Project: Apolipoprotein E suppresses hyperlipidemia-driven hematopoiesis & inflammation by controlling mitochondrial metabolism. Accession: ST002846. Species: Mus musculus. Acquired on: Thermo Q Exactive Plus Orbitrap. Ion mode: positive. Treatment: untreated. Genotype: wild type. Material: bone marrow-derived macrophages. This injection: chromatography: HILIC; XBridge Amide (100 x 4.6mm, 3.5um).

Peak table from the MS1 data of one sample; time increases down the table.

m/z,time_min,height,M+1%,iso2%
150.1124,4.47,2.1e5,-,-
228.1956,4.47,1.8e5,-,-
190.1074,4.47,1.7e5,-,-
364.1417,4.47,1.7e5,-,-
113.1073,4.47,1.5e5,-,-
158.0811,4.47,1.4e5,-,-
422.1949,4.47,1.4e5,-,-
375.0977,4.47,1.3e5,-,-
241.1433,4.47,1.2e5,-,-
303.2467,4.47,1.1e5,-,-
275.0945,4.47,1.0e5,-,-
155.1065,4.47,9.8e4,-,-
127.0865,4.47,9.2e4,-,-
226.8902,4.47,9.1e4,-,-
134.0892,4.47,9.0e4,-,-
324.8450,4.47,8.8e4,-,-
434.3118,4.47,8.8e4,-,-
216.1307,4.47,8.5e4,-,-
271.0941,4.47,7.9e4,-,-
232.1180,4.47,7.8e4,-,-
255.1206,4.47,7.8e4,-,-
144.1019,4.47,7.8e4,-,-
290.1053,4.47,7.6e4,-,-
248.1854,4.47,7.0e4,-,-
394.8466,4.47,7.0e4,-,-
187.0575,4.47,6.7e4,-,-
404.2063,4.50,7.9e5,-,-
218.1385,4.50,5.7e5,-,-
232.1541,4.50,5.1e5,-,-
201.1120,4.50,4.9e5,-,-
104.0706,4.50,3.6e5,-,-
393.2854,4.50,3.1e5,-,-
302.1959,4.50,2.8e5,-,-
309.8696,4.50,2.3e5,-,-
184.1808,4.50,2.0e5,-,-
426.7947,4.50,1.8e5,-,-
116.1070,4.50,1.7e5,-,-
202.1072,4.50,1.5e5,-,-
318.1907,4.50,1.4e5,-,-
218.1749,4.50,1.4e5,-,-
208.1178,4.50,1.2e5,-,-
230.1389,4.50,1.2e5,-,-
226.1072,4.50,1.1e5,-,-
276.2167,4.50,9.9e4,-,-
442.7686,4.50,9.5e4,-,-
253.1628,4.50,9.2e4,-,-
288.1441,4.50,9.1e4,-,-
296.1157,4.50,8.3e4,-,-
146.0811,4.50,8.2e4,-,-
511.7724,4.50,8.0e4,-,-
137.0961,4.50,7.6e4,-,-
256.1178,4.50,7.4e4,-,-
175.0963,4.50,7.0e4,-,-
359.1240,4.50,7.0e4,-,-
388.1830,4.50,6.8e4,-,-
169.0858,4.50,5.9e4,-,-
86.0600,4.50,5.9e4,-,-
123.9407,4.53,8.2e5,-,-
224.8921,4.53,5.8e5,-,-
325.8433,4.53,3.5e5,-,-
273.1807,4.53,3.4e5,-,-
67.0418,4.53,3.3e5,-,-
123.0844,4.53,1.7e5,-,-
260.1601,4.53,1.5e5,-,-
242.8643,4.53,1.3e5,-,-
258.1700,4.53,1.1e5,-,-
198.1122,4.53,7.8e4,-,-
314.1705,4.53,7.7e4,-,-
239.1278,4.53,7.3e4,-,-
197.0937,4.53,7.0e4,-,-
134.0811,4.53,6.8e4,-,-
210.1336,4.53,6.7e4,-,-
151.1116,4.53,6.2e4,-,-
215.1277,4.59,6.6e5,-,-
155.0701,4.59,2.6e5,-,-
213.1481,4.59,1.7e5,-,-
210.0526,4.59,1.7e5,-,-
183.1016,4.59,1.3e5,-,-
207.1241,4.59,9.5e4,-,-
66.0340,4.59,8.8e4,-,-
324.2010,4.59,7.6e4,-,-
111.0665,4.59,6.3e4,-,-
310.1312,4.61,3.3e5,-,-
208.9182,4.61,2.5e5,-,-
387.1797,4.61,2.4e5,-,-
197.1172,4.61,2.2e5,-,-
260.1492,4.61,2.2e5,-,-
405.2098,4.61,1.9e5,-,-
111.0916,4.61,1.7e5,-,-
189.0574,4.61,1.4e5,-,-
410.8209,4.61,1.3e5,-,-
131.0814,4.61,1.1e5,-,-
199.1805,4.61,1.1e5,-,-
293.8957,4.61,9.6e4,-,-
125.0821,4.61,9.6e4,-,-
360.2014,4.61,9.3e4,-,-
179.1065,4.61,9.3e4,-,-
134.0712,4.61,7.9e4,-,-
527.7464,4.61,7.8e4,-,-
304.2480,4.61,7.3e4,-,-
294.1728,4.61,7.0e4,-,-
269.1746,4.61,6.9e4,-,-
446.2363,4.61,6.7e4,-,-
225.1120,4.61,6.6e4,-,-
141.0546,4.61,6.5e4,-,-
346.1310,4.61,6.3e4,-,-
127.0749,4.61,6.3e4,-,-
229.1068,4.61,5.9e4,-,-
243.1338,4.64,3.7e5,-,-
111.0552,4.64,1.6e5,-,-
83.0577,4.64,1.2e5,-,-
293.1048,4.64,9.0e4,-,-
314.1955,4.64,4.9e4,-,-
275.2045,4.67,7.0e4,-,-
159.0764,4.70,1.2e5,-,-
269.1147,4.70,1.2e5,-,-
255.1953,4.70,7.8e4,-,-
294.0737,4.70,5.9e4,-,-
273.2059,4.70,5.9e4,-,-
79.0291,4.73,5.9e5,-,-
94.0525,4.73,3.0e5,-,-
164.9672,4.73,1.1e5,-,-
223.0936,4.73,1.1e5,-,-
317.2068,4.73,8.1e4,-,-
113.0709,4.73,7.2e4,-,-
273.1444,4.73,6.7e4,-,-
166.0975,4.73,6.3e4,-,-
346.2322,4.73,6.2e4,-,-
212.1282,4.73,6.1e4,-,-
241.1181,4.73,5.8e4,-,-
311.1616,4.73,5.2e4,-,-
338.1624,4.73,5.2e4,-,-
110.0712,4.76,1.2e5,-,-
126.0774,4.76,8.5e4,-,-
76.0393,4.76,7.6e4,-,-
192.9444,4.76,6.0e4,-,-
157.1700,4.76,5.6e4,-,-
148.0869,4.76,5.4e4,-,-
107.9667,4.79,2.6e5,-,-
120.0556,4.79,1.5e5,-,-
165.1133,4.79,1.2e5,-,-
281.0786,4.79,1.1e5,-,-
330.3364,4.79,5.3e4,-,-
351.1576,4.81,3.4e5,-,-
301.1867,4.81,1.9e5,-,-
345.2015,4.81,1.2e5,-,-
248.1699,4.81,1.1e5,-,-
304.2996,4.81,6.5e4,-,-
158.1176,4.81,5.8e4,-,-
346.3312,4.84,2.9e5,22,-
310.2221,4.84,7.5e4,-,-
783.5702,4.84,6.9e4,-,-
82.0481,4.87,2.8e5,-,-
301.1757,4.87,1.6e5,-,-
331.2221,4.87,1.2e5,-,-
343.2226,4.87,1.0e5,-,-
357.2378,4.87,9.6e4,-,-
359.2536,4.87,9.6e4,-,-
359.2170,4.87,8.2e4,-,-
279.1563,4.87,7.6e4,-,-
724.5256,4.87,7.0e4,-,-
811.6013,4.87,6.7e4,-,-
286.3103,4.87,5.8e4,-,-
230.2479,4.90,6.1e4,-,-
217.1294,4.93,1.0e5,-,-
787.6014,4.93,5.5e4,-,-
277.1257,4.93,5.1e4,-,-
349.1830,4.96,1.2e5,-,-
453.2094,4.96,1.1e5,-,-
769.5900,4.96,7.1e4,-,-
393.2095,4.96,5.9e4,-,-
703.5719,5.01,5.3e4,-,-
782.5667,5.07,1.4e5,-,-
170.0886,5.07,7.4e4,-,-
497.2355,5.07,6.4e4,-,-
530.2877,5.10,1.2e5,-,-
265.1410,5.10,9.8e4,-,-
161.0921,5.10,9.3e4,-,-
786.5976,5.10,9.1e4,-,-
152.0706,5.13,6.0e5,8,-
760.5820,5.13,2.1e5,43,-
297.0733,5.13,1.7e5,-,-
810.5984,5.13,1.3e5,-,-
400.3416,5.13,1.2e5,24,-
808.5829,5.13,9.2e4,53,-
794.6033,5.13,8.8e4,-,-
732.5517,5.13,7.9e4,44,-
337.1259,5.13,7.6e4,-,-
303.1412,5.13,6.4e4,-,-
197.8732,5.13,6.3e4,-,-
228.2321,5.13,6.1e4,-,-
124.0757,5.13,5.1e4,-,-
209.1576,5.15,7.2e5,-,-
266.1727,5.15,1.8e5,-,-
134.0600,5.15,1.4e5,-,-
321.1518,5.15,1.0e5,-,-
267.1203,5.15,1.0e5,-,-
311.0889,5.15,7.4e4,-,-
313.1046,5.15,6.5e4,-,-
353.1359,5.15,6.0e4,-,-
